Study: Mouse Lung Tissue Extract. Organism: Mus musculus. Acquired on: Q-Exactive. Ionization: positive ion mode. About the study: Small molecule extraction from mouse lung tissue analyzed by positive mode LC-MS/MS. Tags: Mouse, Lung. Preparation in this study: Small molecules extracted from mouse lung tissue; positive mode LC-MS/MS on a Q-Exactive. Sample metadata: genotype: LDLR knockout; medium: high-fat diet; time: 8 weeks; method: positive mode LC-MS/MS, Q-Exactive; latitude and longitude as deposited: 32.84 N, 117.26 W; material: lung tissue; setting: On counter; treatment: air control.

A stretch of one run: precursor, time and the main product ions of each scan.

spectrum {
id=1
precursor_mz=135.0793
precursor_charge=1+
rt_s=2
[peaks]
mz:56.0372 int:16,
mz:79.0542 int:22,
mz:81.0449 int:18,
mz:81.0699 int:18,
mz:83.0241 int:29,
mz:84.0320 int:107,
mz:91.0543 int:25,
mz:93.0447 int:999,
mz:93.0699 int:24,
mz:94.0526 int:651,
mz:95.0549 int:41,
mz:95.0611 int:41,
mz:107.0856 int:16,
mz:135.0795 int:509
}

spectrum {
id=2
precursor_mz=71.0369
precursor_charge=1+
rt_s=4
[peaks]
mz:55.0548 int:124,
mz:56.9653 int:999,
mz:57.0578 int:37,
mz:58.5050 int:34,
mz:58.9612 int:11,
mz:60.9581 int:55,
mz:67.5102 int:229,
mz:69.5066 int:15
}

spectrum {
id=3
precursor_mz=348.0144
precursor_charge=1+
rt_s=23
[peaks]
mz:97.0284 int:61,
mz:104.1071 int:19,
mz:112.8958 int:17,
mz:126.0221 int:15,
mz:136.0621 int:999,
mz:137.0461 int:71,
mz:137.0662 int:55,
mz:140.9117 int:38,
mz:142.9480 int:21,
mz:151.0480 int:22,
mz:152.0318 int:29,
mz:159.0278 int:72,
mz:164.9301 int:102,
mz:169.0586 int:34,
mz:169.9859 int:434,
mz:170.0424 int:23,
mz:180.9043 int:100,
mz:185.9600 int:160,
mz:196.8784 int:20,
mz:199.9910 int:24,
mz:200.9751 int:25,
mz:201.9341 int:259,
mz:201.9632 int:81,
mz:203.0529 int:22,
mz:214.0061 int:41,
mz:215.9641 int:21,
mz:221.0184 int:20,
mz:222.0290 int:25,
mz:227.9704 int:421,
mz:228.9731 int:24,
mz:229.9642 int:35,
mz:280.0916 int:24,
mz:291.0700 int:23,
mz:311.9247 int:15,
mz:330.0801 int:36,
mz:348.0118 int:96
}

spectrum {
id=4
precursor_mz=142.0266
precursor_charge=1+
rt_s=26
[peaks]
mz:55.9351 int:21,
mz:56.9427 int:157,
mz:62.0068 int:30,
mz:68.0503 int:42,
mz:70.0658 int:13,
mz:72.0816 int:13,
mz:72.9374 int:496,
mz:80.0505 int:30,
mz:82.0659 int:25,
mz:84.0453 int:38,
mz:84.0817 int:32,
mz:84.9597 int:73,
mz:85.0293 int:29,
mz:90.9477 int:327,
mz:95.0603 int:78,
mz:96.0444 int:100,
mz:96.0812 int:22,
mz:98.0600 int:86,
mz:98.0971 int:15,
mz:101.0719 int:27,
mz:108.9584 int:81,
mz:110.0721 int:24,
mz:111.0564 int:13,
mz:113.9638 int:999,
mz:114.0560 int:14,
mz:114.9669 int:32,
mz:116.9732 int:30,
mz:123.0568 int:42,
mz:124.9377 int:138,
mz:125.0726 int:45,
mz:126.0221 int:61,
mz:126.0932 int:42,
mz:131.9745 int:555,
mz:132.9774 int:27,
mz:136.9550 int:31,
mz:142.0282 int:47
}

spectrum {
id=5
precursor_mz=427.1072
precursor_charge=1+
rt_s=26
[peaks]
mz:130.0501 int:15,
mz:136.0621 int:123,
mz:159.0278 int:999,
mz:160.0320 int:58,
mz:177.0329 int:16,
mz:231.0429 int:10,
mz:291.0694 int:322,
mz:292.0722 int:48,
mz:298.0514 int:15
}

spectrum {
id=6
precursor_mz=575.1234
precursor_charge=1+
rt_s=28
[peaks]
mz:137.0463 int:15,
mz:152.0568 int:18,
mz:159.0277 int:39,
mz:174.0389 int:198,
mz:175.0019 int:206,
mz:175.0428 int:18,
mz:176.0056 int:13,
mz:176.9998 int:13,
mz:291.0698 int:16,
mz:306.0802 int:127,
mz:307.0433 int:999,
mz:308.0463 int:141,
mz:309.0421 int:67,
mz:485.3031 int:24
}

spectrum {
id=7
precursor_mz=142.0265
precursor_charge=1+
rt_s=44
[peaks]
mz:55.9351 int:18,
mz:56.9427 int:136,
mz:56.9656 int:18,
mz:62.0068 int:29,
mz:68.0502 int:10,
mz:72.9374 int:461,
mz:84.0453 int:18,
mz:84.9598 int:225,
mz:86.0973 int:18,
mz:90.9477 int:317,
mz:96.0453 int:34,
mz:97.0085 int:20,
mz:97.0653 int:15,
mz:98.0601 int:34,
mz:101.0719 int:25,
mz:102.9704 int:59,
mz:108.9584 int:83,
mz:110.0720 int:17,
mz:113.9638 int:999,
mz:114.9652 int:32,
mz:116.9723 int:36,
mz:119.9885 int:10,
mz:120.0237 int:81,
mz:120.9809 int:33,
mz:124.9377 int:68,
mz:125.9625 int:10,
mz:126.0222 int:61,
mz:128.9517 int:10,
mz:130.9676 int:10,
mz:131.9744 int:549,
mz:132.9781 int:27,
mz:136.0027 int:18,
mz:136.9550 int:21,
mz:138.0000 int:26,
mz:142.0284 int:37
}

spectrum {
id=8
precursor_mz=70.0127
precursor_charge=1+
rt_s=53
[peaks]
mz:56.9653 int:999,
mz:58.5050 int:36,
mz:59.5215 int:38,
mz:67.5102 int:211
}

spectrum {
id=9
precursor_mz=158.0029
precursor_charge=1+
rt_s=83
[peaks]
mz:55.9349 int:307,
mz:57.0703 int:31,
mz:70.0659 int:13,
mz:70.9587 int:19,
mz:71.9300 int:11,
mz:72.9374 int:118,
mz:73.9453 int:21,
mz:78.9971 int:46,
mz:88.9684 int:99,
mz:89.9406 int:17,
mz:90.9476 int:123,
mz:97.0076 int:361,
mz:105.9347 int:24,
mz:106.9920 int:355,
mz:107.9505 int:57,
mz:108.9584 int:39,
mz:111.9697 int:20,
mz:113.9638 int:280,
mz:123.9469 int:16,
mz:125.0027 int:999,
mz:125.9611 int:98,
mz:126.0075 int:17,
mz:128.9509 int:363,
mz:129.9807 int:15,
mz:131.9745 int:175,
mz:132.0822 int:16,
mz:135.9456 int:189,
mz:141.9604 int:16,
mz:146.9615 int:299,
mz:153.9559 int:155,
mz:158.0051 int:16
}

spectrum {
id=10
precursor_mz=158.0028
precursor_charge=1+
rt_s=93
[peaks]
mz:55.9349 int:246,
mz:57.0703 int:24,
mz:70.0660 int:14,
mz:70.9581 int:22,
mz:72.9373 int:82,
mz:73.9457 int:17,
mz:78.9979 int:52,
mz:88.9685 int:62,
mz:89.9404 int:12,
mz:90.9476 int:91,
mz:95.0854 int:32,
mz:97.0076 int:380,
mz:105.9359 int:16,
mz:106.9920 int:355,
mz:107.9504 int:52,
mz:108.9584 int:30,
mz:111.9693 int:17,
mz:113.9638 int:271,
mz:117.9604 int:13,
mz:123.9469 int:18,
mz:125.0027 int:999,
mz:125.9611 int:83,
mz:126.0072 int:12,
mz:128.9509 int:270,
mz:131.9744 int:154,
mz:135.9455 int:148,
mz:141.9604 int:12,
mz:146.9614 int:261,
mz:153.9559 int:116
}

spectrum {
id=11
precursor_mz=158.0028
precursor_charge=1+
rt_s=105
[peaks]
mz:55.9349 int:205,
mz:56.9429 int:11,
mz:57.0707 int:20,
mz:70.9587 int:17,
mz:72.9374 int:83,
mz:73.9457 int:14,
mz:78.9980 int:62,
mz:88.9685 int:59,
mz:90.9477 int:83,
mz:97.0076 int:401,
mz:105.9360 int:18,
mz:106.9920 int:332,
mz:107.9518 int:41,
mz:108.9585 int:24,
mz:111.9695 int:15,
mz:113.9638 int:182,
mz:117.0118 int:37,
mz:117.9604 int:12,
mz:123.9471 int:16,
mz:125.0027 int:999,
mz:125.9611 int:82,
mz:126.0079 int:20,
mz:128.9509 int:252,
mz:131.9744 int:130,
mz:135.9456 int:142,
mz:146.9614 int:215,
mz:153.9559 int:121,
mz:158.0052 int:14
}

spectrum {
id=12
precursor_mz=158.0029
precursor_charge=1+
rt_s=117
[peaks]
mz:55.9349 int:207,
mz:57.0708 int:20,
mz:72.9373 int:69,
mz:73.9456 int:15,
mz:78.9980 int:54,
mz:88.9685 int:56,
mz:90.9477 int:72,
mz:97.0076 int:399,
mz:106.9920 int:353,
mz:107.9517 int:37,
mz:108.9596 int:22,
mz:113.9638 int:150,
mz:117.9604 int:14,
mz:123.9466 int:15,
mz:125.0027 int:999,
mz:125.9611 int:82,
mz:126.0072 int:15,
mz:128.9509 int:238,
mz:131.9745 int:96,
mz:135.9457 int:119,
mz:146.9615 int:193,
mz:153.9559 int:111,
mz:158.0049 int:18
}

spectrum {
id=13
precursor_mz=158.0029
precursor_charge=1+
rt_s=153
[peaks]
mz:55.9349 int:198,
mz:57.0706 int:16,
mz:72.9374 int:58,
mz:78.9972 int:58,
mz:88.9685 int:60,
mz:90.9477 int:64,
mz:97.0076 int:414,
mz:106.9920 int:324,
mz:107.9505 int:36,
mz:108.9597 int:23,
mz:113.9637 int:87,
mz:117.9607 int:19,
mz:123.9471 int:18,
mz:125.0027 int:999,
mz:125.9611 int:62,
mz:126.0077 int:22,
mz:128.9509 int:215,
mz:131.9744 int:68,
mz:135.9455 int:93,
mz:146.9614 int:181,
mz:153.9559 int:100
}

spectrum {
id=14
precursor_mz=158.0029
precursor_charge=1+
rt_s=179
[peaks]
mz:55.9349 int:236,
mz:57.0706 int:13,
mz:69.0706 int:10,
mz:72.9374 int:63,
mz:78.9972 int:56,
mz:88.9684 int:56,
mz:90.9476 int:66,
mz:97.0076 int:422,
mz:105.9357 int:19,
mz:106.9919 int:355,
mz:107.9505 int:49,
mz:108.9594 int:25,
mz:113.9638 int:68,
mz:117.9609 int:32,
mz:123.9463 int:10,
mz:125.0026 int:999,
mz:125.9612 int:71,
mz:128.9509 int:235,
mz:131.9743 int:54,
mz:135.9456 int:122,
mz:146.9614 int:212,
mz:153.9560 int:94
}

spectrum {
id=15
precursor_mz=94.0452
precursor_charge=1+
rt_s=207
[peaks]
mz:58.9987 int:10,
mz:62.0246 int:11,
mz:64.9554 int:14,
mz:67.0550 int:46,
mz:71.0294 int:999,
mz:72.0282 int:166,
mz:77.0090 int:13,
mz:80.0345 int:283,
mz:81.0333 int:48,
mz:91.0018 int:15,
mz:92.0005 int:32
}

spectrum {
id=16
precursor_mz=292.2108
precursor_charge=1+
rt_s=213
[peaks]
mz:59.0967 int:528,
mz:61.4457 int:618,
mz:81.0708 int:999,
mz:96.5502 int:649,
mz:163.8441 int:802,
mz:275.1689 int:937
}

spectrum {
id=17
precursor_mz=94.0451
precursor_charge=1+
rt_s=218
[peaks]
mz:55.0550 int:12,
mz:57.0581 int:13,
mz:62.0244 int:17,
mz:67.0550 int:56,
mz:71.0294 int:999,
mz:72.0281 int:173,
mz:80.0345 int:315,
mz:81.0340 int:42,
mz:91.0018 int:41,
mz:91.0549 int:14,
mz:92.0001 int:16
}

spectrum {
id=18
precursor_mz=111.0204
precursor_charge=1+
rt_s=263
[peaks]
mz:56.9653 int:75,
mz:57.9352 int:19,
mz:60.0448 int:29,
mz:70.0290 int:23,
mz:70.9420 int:19,
mz:72.9372 int:27,
mz:77.9990 int:23,
mz:78.9990 int:14,
mz:79.0180 int:55,
mz:87.0041 int:575,
mz:88.0043 int:999,
mz:89.0020 int:499,
mz:90.9478 int:19,
mz:96.0093 int:92,
mz:97.0096 int:802,
mz:98.0072 int:377,
mz:106.0148 int:56,
mz:107.0125 int:19
}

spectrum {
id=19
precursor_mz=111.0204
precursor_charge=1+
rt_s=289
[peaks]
mz:56.9653 int:53,
mz:60.0447 int:19,
mz:70.0291 int:11,
mz:70.9420 int:12,
mz:72.9373 int:18,
mz:77.9988 int:30,
mz:78.9988 int:15,
mz:79.0181 int:39,
mz:79.9968 int:11,
mz:87.0041 int:531,
mz:88.0043 int:999,
mz:89.0020 int:494,
mz:90.9476 int:16,
mz:96.0093 int:67,
mz:97.0096 int:795,
mz:98.0073 int:405,
mz:98.9613 int:10,
mz:106.0150 int:58,
mz:107.0126 int:28
}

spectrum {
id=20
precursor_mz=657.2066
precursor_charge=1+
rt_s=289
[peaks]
mz:59.0496 int:52,
mz:86.0974 int:11,
mz:117.0926 int:17,
mz:498.1506 int:51,
mz:499.1555 int:19,
mz:557.1636 int:338,
mz:558.1664 int:150,
mz:559.1801 int:18,
mz:616.0380 int:28,
mz:616.1769 int:999,
mz:617.1797 int:490,
mz:618.1826 int:76
}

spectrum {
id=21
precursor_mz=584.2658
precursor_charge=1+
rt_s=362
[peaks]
mz:211.0862 int:29,
mz:213.1026 int:19,
mz:224.1071 int:19,
mz:226.1086 int:10,
mz:227.1178 int:59,
mz:240.1253 int:11,
mz:269.1037 int:22,
mz:271.1072 int:30,
mz:271.1434 int:33,
mz:284.1148 int:11,
mz:285.1226 int:17,
mz:286.1304 int:205,
mz:287.1342 int:40,
mz:297.1225 int:30,
mz:298.1272 int:14,
mz:299.1382 int:999,
mz:300.1415 int:176,
mz:301.1447 int:13,
mz:584.2618 int:33
}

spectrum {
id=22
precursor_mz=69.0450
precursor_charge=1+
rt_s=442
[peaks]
mz:55.0422 int:5,
mz:69.0450 int:999
}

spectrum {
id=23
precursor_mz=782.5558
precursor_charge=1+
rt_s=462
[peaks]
mz:60.0812 int:21,
mz:81.0702 int:12,
mz:86.0965 int:135,
mz:95.0864 int:11,
mz:125.0000 int:36,
mz:146.9819 int:131,
mz:184.0735 int:999,
mz:185.0773 int:38,
mz:599.4974 int:12
}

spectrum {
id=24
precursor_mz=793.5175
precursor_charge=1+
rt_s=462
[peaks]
mz:81.0708 int:13,
mz:85.0761 int:999,
mz:86.0793 int:42,
mz:86.0965 int:33,
mz:95.0864 int:19,
mz:111.0929 int:12,
mz:128.1201 int:13,
mz:131.0817 int:125,
mz:146.9824 int:21,
mz:184.0735 int:242,
mz:185.0796 int:17,
mz:531.4247 int:13
}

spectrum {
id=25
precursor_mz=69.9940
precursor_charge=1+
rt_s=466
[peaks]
mz:54.0343 int:467,
mz:55.9350 int:100,
mz:56.9653 int:999,
mz:57.9353 int:866,
mz:59.9307 int:445,
mz:67.5103 int:164,
mz:68.0498 int:40
}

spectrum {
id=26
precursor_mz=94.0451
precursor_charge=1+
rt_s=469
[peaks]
mz:58.9983 int:12,
mz:60.0219 int:15,
mz:62.0242 int:25,
mz:62.9294 int:19,
mz:63.9285 int:11,
mz:64.9276 int:20,
mz:67.9353 int:10,
mz:71.0294 int:999,
mz:72.0281 int:159,
mz:77.0086 int:17,
mz:80.0345 int:238,
mz:80.9315 int:32,
mz:81.0332 int:36,
mz:81.9960 int:23,
mz:82.0138 int:11,
mz:82.9283 int:23,
mz:82.9943 int:21,
mz:83.9938 int:15,
mz:84.9270 int:12,
mz:91.0011 int:276,
mz:91.9996 int:210
}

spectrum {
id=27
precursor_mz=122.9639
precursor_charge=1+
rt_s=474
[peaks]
mz:55.9349 int:23,
mz:56.9653 int:343,
mz:60.9582 int:13,
mz:62.9294 int:12,
mz:64.9276 int:17,
mz:70.0128 int:118,
mz:72.9374 int:96,
mz:79.0180 int:999,
mz:80.0161 int:14,
mz:80.0496 int:28,
mz:80.9315 int:11,
mz:81.0144 int:42,
mz:82.9283 int:15,
mz:88.0232 int:692,
mz:90.0196 int:23,
mz:90.9476 int:53,
mz:96.0445 int:13,
mz:97.0285 int:33,
mz:100.0243 int:10,
mz:100.9539 int:10,
mz:108.9585 int:15,
mz:113.9639 int:14
}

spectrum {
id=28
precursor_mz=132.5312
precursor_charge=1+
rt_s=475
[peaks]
mz:56.9652 int:31,
mz:62.9294 int:88,
mz:64.9276 int:67,
mz:67.9352 int:28,
mz:72.9373 int:568,
mz:74.9378 int:43,
mz:78.9986 int:22,
mz:79.9964 int:35,
mz:84.9598 int:163,
mz:86.0964 int:160,
mz:88.0042 int:927,
mz:89.0019 int:999,
mz:90.0006 int:169,
mz:90.9032 int:111,
mz:90.9476 int:291,
mz:92.9000 int:46,
mz:92.9482 int:27,
mz:97.0095 int:708,
mz:98.0072 int:788,
mz:99.0027 int:202,
mz:100.0143 int:44,
mz:101.0114 int:51,
mz:102.9702 int:43,
mz:106.0148 int:36,
mz:107.0125 int:50,
mz:108.9583 int:73,
mz:113.9638 int:435,
mz:115.9641 int:305,
mz:116.9725 int:61,
mz:117.9596 int:246,
mz:118.9677 int:56,
mz:119.9576 int:36,
mz:120.9809 int:23,
mz:121.9661 int:109,
mz:122.0193 int:502,
mz:123.9643 int:72
}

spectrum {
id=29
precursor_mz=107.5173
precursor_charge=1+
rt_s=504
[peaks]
mz:67.0549 int:15,
mz:67.9352 int:254,
mz:70.9426 int:18,
mz:71.9300 int:15,
mz:72.9374 int:62,
mz:77.0012 int:45,
mz:79.0552 int:14,
mz:85.0069 int:64,
mz:86.0064 int:999,
mz:87.0040 int:43,
mz:88.0043 int:79,
mz:88.9532 int:14,
mz:89.0029 int:15,
mz:90.9485 int:18,
mz:92.0068 int:14,
mz:95.0117 int:178,
mz:97.0085 int:103
}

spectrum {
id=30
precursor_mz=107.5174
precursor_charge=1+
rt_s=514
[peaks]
mz:56.9656 int:24,
mz:65.9411 int:10,
mz:67.0551 int:25,
mz:67.9352 int:246,
mz:70.9426 int:12,
mz:71.9302 int:21,
mz:72.9381 int:45,
mz:77.0013 int:47,
mz:79.0550 int:21,
mz:85.0071 int:46,
mz:85.9461 int:11,
mz:86.0065 int:999,
mz:87.0048 int:35,
mz:88.0043 int:100,
mz:90.9486 int:26,
mz:95.0116 int:139,
mz:97.0094 int:145
}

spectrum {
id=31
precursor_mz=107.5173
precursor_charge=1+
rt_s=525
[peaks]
mz:56.9656 int:12,
mz:67.0550 int:27,
mz:67.9352 int:175,
mz:70.9427 int:25,
mz:72.9380 int:30,
mz:77.0019 int:44,
mz:79.0549 int:12,
mz:85.0069 int:61,
mz:86.0064 int:999,
mz:87.0048 int:30,
mz:88.0043 int:74,
mz:88.9529 int:12,
mz:94.0127 int:11,
mz:95.0117 int:144,
mz:97.0094 int:124
}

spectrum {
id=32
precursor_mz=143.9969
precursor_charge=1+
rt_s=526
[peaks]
mz:56.9653 int:20,
mz:62.9294 int:33,
mz:71.0494 int:88,
mz:72.9373 int:37,
mz:73.9377 int:15,
mz:75.9456 int:13,
mz:81.0337 int:24,
mz:84.9597 int:731,
mz:85.0285 int:24,
mz:85.9632 int:12,
mz:90.9477 int:29,
mz:97.0076 int:77,
mz:98.0599 int:15,
mz:98.0964 int:17,
mz:99.0440 int:337,
mz:100.1119 int:65,
mz:101.0709 int:16,
mz:102.9703 int:192,
mz:103.9555 int:30,
mz:104.0085 int:13,
mz:108.9582 int:13,
mz:113.9636 int:39,
mz:114.9563 int:14,
mz:114.9655 int:38,
mz:115.9637 int:15,
mz:116.9720 int:125,
mz:117.9802 int:34,
mz:118.9674 int:33,
mz:120.0237 int:73,
mz:120.9809 int:113,
mz:121.9662 int:294,
mz:122.0193 int:999,
mz:127.0390 int:76,
mz:131.9746 int:22,
mz:132.9761 int:29,
mz:135.0079 int:13
}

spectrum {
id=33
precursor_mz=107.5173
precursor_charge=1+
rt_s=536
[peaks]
mz:56.9656 int:14,
mz:67.0549 int:35,
mz:67.9352 int:213,
mz:70.9424 int:10,
mz:72.9380 int:40,
mz:77.0012 int:50,
mz:79.0551 int:28,
mz:85.0077 int:49,
mz:86.0064 int:999,
mz:87.0046 int:11,
mz:88.0045 int:57,
mz:94.0127 int:10,
mz:95.0116 int:165,
mz:97.0091 int:132
}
